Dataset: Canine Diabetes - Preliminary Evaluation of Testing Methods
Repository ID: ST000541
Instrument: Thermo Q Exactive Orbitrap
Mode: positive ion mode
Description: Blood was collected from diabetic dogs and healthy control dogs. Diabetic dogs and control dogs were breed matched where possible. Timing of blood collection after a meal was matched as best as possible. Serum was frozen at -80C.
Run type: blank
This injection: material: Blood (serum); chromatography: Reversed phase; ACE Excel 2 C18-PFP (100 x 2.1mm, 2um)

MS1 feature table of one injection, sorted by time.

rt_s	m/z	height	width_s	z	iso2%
922	113.0704	2.5e5	1	-	-
922	102.0659	9.9e4	6	-	-
922	140.0816	9.9e4	1	-	-
922	91.0083	3.4e5	2	-	-
923	89.0081	5.2e5	5	-	-
924	113.0704	1.2e5	1	-	-
924	85.0760	4.9e5	2	-	-
925	70.9909	2.0e5	1	-	-
925	84.0575	9.6e4	2	-	-
925	81.5204	3.8e5	6	-	-
925	355.2809	1.2e5	3	-	-
926	70.9909	1.5e5	1	-	-
926	93.5030	9.3e4	5	-	-
926	350.3254	1.5e5	4	1	-
926	92.0062	1.4e5	4	-	-
926	85.0760	2.9e5	1	-	-
926	103.0864	1.3e5	1	-	-
928	92.5031	3.1e5	11	-	-
928	89.0080	4.7e5	1	-	-
928	113.0704	2.9e5	1	-	-
928	140.0816	1.2e5	2	-	-
929	70.9910	1.8e5	4	-	-
929	407.2780	1.4e5	4	-	-
929	93.5029	9.2e4	4	-	-
929	85.0760	7.1e5	1	-	-
929	279.1582	2.1e5	4	1	-
929	429.2600	1.6e5	3	1	-
929	149.0228	1.8e5	4	-	-
929	138.5410	9.9e4	29	-	-
930	89.0081	5.0e5	1	-	-
930	85.0760	5.0e5	1	-	-
930	113.0704	2.8e5	1	-	-
931	70.9909	1.9e5	2	-	-
931	442.4064	1.3e5	60	-	-
931	84.0575	9.2e4	2	-	-
932	92.0063	1.4e5	8	-	-
932	81.5204	3.6e5	5	-	-
932	70.9910	2.2e5	1	-	-
932	85.0760	6.3e5	1	-	-
932	81.0447	1.7e5	55	-	-
932	113.0704	1.9e5	1	-	-
933	91.0084	3.8e5	5	-	-
933	207.0172	1.2e5	125	-	-
933	84.0575	9.3e4	2	-	-
934	89.0081	4.7e5	2	-	-
934	113.0704	2.4e5	1	-	-
934	70.9910	2.0e5	3	-	-
934	140.0817	1.3e5	1	-	-
934	89.0080	4.8e5	1	-	-
934	91.0083	4.2e5	4	-	-
935	93.5030	1.1e5	7	-	-
935	311.2934	1.4e5	3	1	-
935	85.0759	6.8e5	1	-	-
935	113.0704	3.6e5	1	-	-
935	126.1025	1.5e5	2	-	-
935	140.0816	1.4e5	2	-	-
935	128.0818	1.2e5	2	-	-
935	112.0865	9.3e4	1	-	-
936	81.5203	3.1e5	3	-	-
936	128.1180	1.8e5	2	-	-
936	89.0080	4.9e5	2	-	-
936	84.0575	1.0e5	5	-	-
936	70.9909	1.9e5	1	-	-
936	103.0864	1.9e5	2	-	-
936	92.0062	1.3e5	3	-	-
936	286.9051	1.3e5	125	-	-
937	92.5031	3.5e5	3	-	-
938	89.0080	4.7e5	1	-	-
938	93.5030	9.8e4	9	-	-
939	110.9877	2.8e5	3	-	-
939	89.5065	7.6e5	2	-	-
939	92.0062	1.3e5	2	-	-
939	85.0759	2.2e5	1	-	-
940	110.9896	3.2e5	13	-	-
940	558.1716	1.1e5	3	-	-
940	70.9910	2.1e5	4	-	-
940	371.1000	6.4e5	3	1	19
940	519.1377	3.7e5	3	1	36
940	223.0622	1.8e5	3	1	-
940	537.1482	1.8e5	2	1	42
940	111.1422	1.0e5	2	-	-
941	89.0081	4.9e5	2	-	-
941	91.0084	3.9e5	8	-	-
941	190.0709	1.2e5	3	-	-
941	114.5180	1.2e5	14	-	-
941	89.5066	7.8e5	1	-	-
941	92.0063	1.3e5	5	-	-
942	84.0575	1.1e5	1	-	-
942	113.0704	3.8e5	2	-	-
942	81.0447	3.1e5	3	-	-
942	87.0916	1.1e5	2	-	-
942	70.9910	2.0e5	3	-	-
942	128.1180	1.9e5	1	-	-
942	126.1026	1.6e5	1	-	-
942	140.0817	1.4e5	1	-	-
942	128.0818	1.1e5	2	-	-
942	99.0552	4.2e5	2	-	-
942	81.5204	3.4e5	7	-	-
943	103.0864	1.7e5	2	-	-
943	92.5031	3.3e5	3	-	-
